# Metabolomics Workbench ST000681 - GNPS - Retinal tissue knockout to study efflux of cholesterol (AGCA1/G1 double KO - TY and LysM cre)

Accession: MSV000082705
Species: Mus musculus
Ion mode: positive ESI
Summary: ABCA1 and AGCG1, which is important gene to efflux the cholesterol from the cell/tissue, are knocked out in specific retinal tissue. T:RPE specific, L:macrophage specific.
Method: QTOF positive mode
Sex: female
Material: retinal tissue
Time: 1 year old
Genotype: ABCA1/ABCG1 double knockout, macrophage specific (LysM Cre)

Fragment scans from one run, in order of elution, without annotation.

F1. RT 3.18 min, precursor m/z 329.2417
strong (>30%): 327.2893 329.2413
medium (5-30%): 301.1392 302.1419
weak (<5%): 327.0810

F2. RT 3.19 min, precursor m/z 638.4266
strong (>30%): 602.3574 618.3317
medium (5-30%): 59.0631 638.4249

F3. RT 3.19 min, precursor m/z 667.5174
strong (>30%): 618.3306 667.5179
medium (5-30%): 327.2197 341.2336 345.2311 602.3559 607.4954 638.4314
weak (<5%): 359.2480 383.2473

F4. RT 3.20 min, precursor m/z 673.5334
strong (>30%): 329.2429 667.5188 673.5363
medium (5-30%): 327.2209 341.2373 367.2812 602.3594 607.4979 618.3308 638.4279

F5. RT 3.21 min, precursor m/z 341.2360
strong (>30%): 341.2354
medium (5-30%): 219.1749 323.2254
weak (<5%): 177.0420 195.0163 203.1427 323.1539 323.1888 323.2632 323.3012

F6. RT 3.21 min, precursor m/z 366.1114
strong (>30%): 88.1132 341.2353 359.2478
medium (5-30%): 219.1749 323.2118 341.0925
weak (<5%): 323.2299 341.1621 343.2469 355.2558

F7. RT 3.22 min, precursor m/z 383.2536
strong (>30%): 341.2367 368.2854 369.2880 383.2549
medium (5-30%): 323.2244 359.2482
weak (<5%): 301.1409 324.3242 369.3834

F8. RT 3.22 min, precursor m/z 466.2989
strong (>30%): 341.2369 368.2846 369.2876 383.2573 383.3268
medium (5-30%): 323.2289 342.2396 359.2475 431.2670 449.2774

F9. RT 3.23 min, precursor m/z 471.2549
strong (>30%): 471.2548
medium (5-30%): 341.2347 342.2401 359.2484 368.2864 369.2886 383.2558 383.3292 431.2617 449.2713

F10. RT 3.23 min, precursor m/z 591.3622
strong (>30%): 545.3809
medium (5-30%): 471.2574 523.4011 540.4265 591.3627
weak (<5%): 191.1086 271.1169 307.2621 533.3530

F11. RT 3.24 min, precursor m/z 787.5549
strong (>30%): 545.3767 667.5204
medium (5-30%): 327.2209 341.2385 383.2482 443.2693 471.2577 591.3643 607.4986 727.5461

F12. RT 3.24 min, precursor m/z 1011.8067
strong (>30%): 545.3867 667.5178
medium (5-30%): 327.2200 341.2379 383.2554 443.2706 591.3704 607.4984 727.5411 1011.7960

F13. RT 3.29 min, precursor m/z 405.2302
strong (>30%): 341.2350 359.2464 405.2281
medium (5-30%): 323.2255 345.2158 364.2522
weak (<5%): 355.2514 363.2189 382.2610 383.2819

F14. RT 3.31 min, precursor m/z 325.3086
strong (>30%): 149.0230 284.2960
medium (5-30%): 88.1117 205.0857 313.1438
weak (<5%): 183.1006 251.1806 284.3304 313.2542 313.2721

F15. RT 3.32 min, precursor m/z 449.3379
strong (>30%): 59.0628
medium (5-30%): 149.0221 391.2855 429.2386 449.3345
weak (<5%): 377.3436 395.2692 412.2877 429.3188

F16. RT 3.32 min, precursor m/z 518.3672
strong (>30%): 159.0643 449.3370
medium (5-30%): 149.0217 381.3029 391.2856 395.2696 412.2935 429.2375 441.3142 518.3694

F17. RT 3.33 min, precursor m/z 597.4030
strong (>30%): 219.1743 301.1393 449.3332 597.4030
medium (5-30%): 159.0651 381.2978 391.2860 429.2371 579.2931 579.4278

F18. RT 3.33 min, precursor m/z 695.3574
strong (>30%): 637.3263 659.3115
medium (5-30%): 59.0629 581.2732 654.3448
weak (<5%): 353.1887 525.1994 580.5358 677.2927

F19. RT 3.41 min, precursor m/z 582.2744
strong (>30%): 425.3182 565.2461
medium (5-30%): 509.1874 556.4263 582.2672
weak (<5%): 177.1147 223.0530 279.1138 371.2393 556.3631

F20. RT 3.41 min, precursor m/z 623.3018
strong (>30%): 425.3241 565.2457 623.3014
medium (5-30%): 59.0622 223.0536 279.1151 453.1317 509.1854 556.4238 582.2867

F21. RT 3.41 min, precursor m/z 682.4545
strong (>30%): 425.3234 565.2462 623.3015 682.4550
medium (5-30%): 59.0619 453.1181 509.1852 556.4435 582.2816 623.4396

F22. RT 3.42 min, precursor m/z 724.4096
strong (>30%): 301.1418 413.2647
medium (5-30%): 88.1124 425.3202 565.2463 623.3056 682.4512 691.4144
weak (<5%): 509.1922 582.2728

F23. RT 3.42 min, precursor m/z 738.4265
strong (>30%): 413.2641 724.4285
medium (5-30%): 301.1414 425.3282 565.2486 623.3005 691.4132
weak (<5%): 102.1275 509.1856 682.4624

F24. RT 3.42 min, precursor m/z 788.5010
strong (>30%): 413.2670 724.4265
medium (5-30%): 59.0629 301.1436 565.2467 623.3006 682.4506 691.4207 738.3953 738.4583

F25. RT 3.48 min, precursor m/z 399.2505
strong (>30%): 301.1431 369.3882 383.3279
medium (5-30%): 59.0622 175.0129 324.3313 338.9735 341.2474 369.1945 399.2558

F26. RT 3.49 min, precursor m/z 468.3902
strong (>30%): 301.1378 383.3355
medium (5-30%): 283.1708 324.3349 369.3760 369.3918 399.3294 417.2574 417.3843 468.3929

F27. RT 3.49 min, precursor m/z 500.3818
strong (>30%): 301.1461 369.3863 383.3319 399.2451 417.2487 483.3607 498.3344
medium (5-30%): 283.1731 324.3308 498.3723

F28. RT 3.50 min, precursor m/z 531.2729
strong (>30%): 119.0853 531.2750
medium (5-30%): 133.0640 263.1290 383.3265 397.2025 483.3555 498.3493 500.3795 514.4141

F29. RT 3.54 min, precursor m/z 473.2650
strong (>30%): 327.0789 473.2675
medium (5-30%): 59.0626 310.2306 310.3069 327.0075 327.1773 327.2498 327.2889 413.2695

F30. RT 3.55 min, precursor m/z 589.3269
strong (>30%): 589.3221
medium (5-30%): 59.0626 473.2668 473.3401
weak (<5%): 327.0780 327.2880 413.2665 473.3697 473.4013 473.4323

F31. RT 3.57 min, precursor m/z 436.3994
strong (>30%): 149.0221 150.0261 151.0277
medium (5-30%): 206.0889 207.0906 281.1662 281.1941 391.2804 419.3708 436.3991

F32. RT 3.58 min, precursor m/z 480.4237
strong (>30%): 88.1128 149.0222 419.3754 436.3472 463.4052
medium (5-30%): 89.1165 151.0278 167.9906 281.1595 436.4030

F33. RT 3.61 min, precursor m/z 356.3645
strong (>30%): 59.0622 149.0221
medium (5-30%): 205.0878 313.1360 313.1543 313.3345 339.3341 339.3545 356.3625
weak (<5%): 256.2685

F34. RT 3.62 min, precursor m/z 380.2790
strong (>30%): 102.1276 365.3280
medium (5-30%): 149.0230 195.1212 251.0466 313.3293 339.3247 365.1369 365.2353 365.2664

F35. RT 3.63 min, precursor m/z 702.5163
strong (>30%): 363.1714 365.3400 383.3474 419.2299 475.3058 492.4031 702.5209
medium (5-30%): 307.1077 401.2113 401.3373

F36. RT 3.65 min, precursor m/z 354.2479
strong (>30%): 298.3095
medium (5-30%): 256.2646 312.3263 320.2954 337.2219
weak (<5%): 59.0520 87.0443 103.0723 297.3661 320.1947

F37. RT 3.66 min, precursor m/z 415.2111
strong (>30%): 381.2999
medium (5-30%): 267.2711 298.3108 341.3072 359.3177 376.3352
weak (<5%): 119.0846 312.3285 359.3730

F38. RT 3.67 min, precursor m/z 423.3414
strong (>30%): 341.3080 381.2995
medium (5-30%): 298.3096 312.3266 359.3148 415.2225 415.2719 423.3456
weak (<5%): 267.2639 376.3538

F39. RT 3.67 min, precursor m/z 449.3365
strong (>30%): 59.0630 449.3385
medium (5-30%): 341.3063 381.2979 415.2729 423.3374
weak (<5%): 359.3213

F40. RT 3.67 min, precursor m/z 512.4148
strong (>30%): 381.2994 449.3386
medium (5-30%): 341.3053 359.3275 415.2758 423.3500 512.4200
weak (<5%): 298.3108 415.2173 449.3954

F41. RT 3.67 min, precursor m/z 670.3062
strong (>30%): 653.2836
medium (5-30%): 381.2997 449.3365 541.1579 597.2223 670.3061
weak (<5%): 341.3043 415.2688 423.3468 512.4099

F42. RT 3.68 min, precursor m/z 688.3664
strong (>30%): 597.2211 653.2839
medium (5-30%): 449.3382 541.1573 670.3100
weak (<5%): 329.0991 381.2980

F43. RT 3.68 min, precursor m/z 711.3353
strong (>30%): 653.2825 711.3292
medium (5-30%): 59.0628 449.3355 541.1567 597.2231 670.3124
weak (<5%): 381.2999 688.5115

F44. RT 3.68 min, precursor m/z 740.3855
strong (>30%): 653.2842 711.3389 740.3867
medium (5-30%): 88.1130 449.3394 541.1599 597.2209 670.3184
weak (<5%): 381.2961 392.2908

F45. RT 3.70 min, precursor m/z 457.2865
strong (>30%): 301.1423 383.3291 457.2872
medium (5-30%): 341.2393 345.1625 355.2550 397.2796 401.2221
weak (<5%): 59.0639 415.3028

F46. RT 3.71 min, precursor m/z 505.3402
strong (>30%): 301.1409 383.3307 401.2223 457.2906 505.3396
medium (5-30%): 59.0627 341.2362 345.1591 355.2528 457.3486

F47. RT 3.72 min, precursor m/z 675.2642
strong (>30%): 505.3385 675.2650
medium (5-30%): 301.1429 383.3311 397.2921 401.2212 407.1436 457.2869 457.3309 505.4105

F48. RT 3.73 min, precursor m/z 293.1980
strong (>30%): 101.0619 181.0476 237.1105 293.1998
medium (5-30%): 57.0710 59.0590 149.0186 149.0272 234.0834 276.1946

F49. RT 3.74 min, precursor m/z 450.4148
strong (>30%): 59.0625 429.2388
medium (5-30%): 60.0656 151.0954 347.3159 429.3151 433.3868 450.4136
weak (<5%): 60.0834 133.0873

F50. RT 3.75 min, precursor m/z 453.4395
strong (>30%): 347.3143 429.2399 450.3395
medium (5-30%): 59.0611 151.0959 429.3246 433.3840 450.4041 450.4277
weak (<5%): 391.2821

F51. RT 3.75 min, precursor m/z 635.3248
strong (>30%): 347.3140 429.2373 450.3436 635.3282
medium (5-30%): 433.3858 450.4120 453.1591 453.3497 453.4472 579.2692

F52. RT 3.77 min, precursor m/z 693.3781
strong (>30%): 301.1404 413.2650
medium (5-30%): 414.2665 415.2707 635.3209 691.4173
weak (<5%): 302.1422 450.3405

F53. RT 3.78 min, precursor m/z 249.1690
strong (>30%): 59.0516 115.0826 124.0917 128.9530 151.1070 166.1337 193.1253
medium (5-30%): 59.0640 106.0877 132.1424

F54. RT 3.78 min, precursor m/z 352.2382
strong (>30%): 74.0977 352.2351
medium (5-30%): 59.0515 59.0629 87.0427 101.0627 115.0759 175.1286 203.1275 249.2133

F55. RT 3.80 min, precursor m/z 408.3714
strong (>30%): 149.0230 391.2853
medium (5-30%): 167.0329 279.1588 360.2901 382.2932
weak (<5%): 71.0868 195.1217 360.3280 382.2461

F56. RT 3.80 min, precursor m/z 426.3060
strong (>30%): 149.0219 391.2859
medium (5-30%): 167.0330 195.1240 279.1589 382.2797 391.3518 409.2820 426.3040
weak (<5%): 409.3715

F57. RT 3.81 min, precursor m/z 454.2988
strong (>30%): 413.2666
medium (5-30%): 301.1448 391.2858 426.3099 454.3010
weak (<5%): 149.0232 279.1584 391.3473 409.2779 426.2617

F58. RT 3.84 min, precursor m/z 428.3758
strong (>30%): 338.2178 338.3440
medium (5-30%): 256.2651 310.3100 319.3040 336.3317 361.3102 397.3257 411.3502 411.3793

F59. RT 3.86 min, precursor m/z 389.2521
strong (>30%): 129.0565 163.0718 302.1424 343.1612 372.3250 389.2472
medium (5-30%): 147.0702 149.0211 343.1908 343.2640

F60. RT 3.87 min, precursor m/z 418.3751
strong (>30%): 402.3216
medium (5-30%): 59.0659 302.1481 343.1684 372.3254 385.2996 389.2564 402.3688
weak (<5%): 238.1566 402.3970
